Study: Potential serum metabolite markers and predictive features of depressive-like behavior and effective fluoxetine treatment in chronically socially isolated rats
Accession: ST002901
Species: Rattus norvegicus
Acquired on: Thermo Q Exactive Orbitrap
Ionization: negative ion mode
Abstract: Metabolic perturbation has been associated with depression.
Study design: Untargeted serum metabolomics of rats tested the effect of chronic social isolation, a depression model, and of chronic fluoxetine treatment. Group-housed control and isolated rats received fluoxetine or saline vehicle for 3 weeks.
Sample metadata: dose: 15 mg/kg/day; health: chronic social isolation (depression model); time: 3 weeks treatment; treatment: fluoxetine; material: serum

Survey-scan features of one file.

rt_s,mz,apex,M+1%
234,243.0669,4.2e4,-
234,320.0734,4.0e4,-
234,173.0270,3.1e4,-
234,238.0489,2.9e4,-
234,223.0090,2.3e4,-
234,292.0858,2.1e4,-
234,163.9092,2.0e4,-
234,159.8877,1.9e4,-
234,161.0272,1.9e4,-
234,114.0256,1.7e4,-
234,232.0083,1.5e4,-
234,188.0517,1.4e4,-
234,642.3869,1.1e4,-
238,194.0427,4.8e5,-
238,186.0462,4.7e5,-
238,216.0564,3.1e5,-
238,246.0667,2.1e5,-
238,277.0734,2.0e5,8
238,347.0845,1.9e5,-
238,202.0728,1.3e5,-
238,89.0031,8.8e4,-
238,248.0773,7.5e4,-
238,307.0841,6.7e4,-
238,284.0887,6.0e4,-
238,204.0881,5.4e4,-
238,85.0299,5.0e4,-
238,321.1009,4.6e4,-
238,162.9409,3.3e4,-
238,408.1507,3.2e4,-
238,122.8955,3.0e4,-
238,637.3962,2.3e4,-
238,244.0512,2.0e4,-
238,114.0209,1.9e4,-
238,167.0238,1.9e4,-
238,145.0324,1.5e4,-
238,298.0777,1.5e4,-
238,149.0350,1.4e4,-
238,384.0975,1.4e4,-
238,226.0573,1.3e4,-
238,297.0614,1.2e4,-
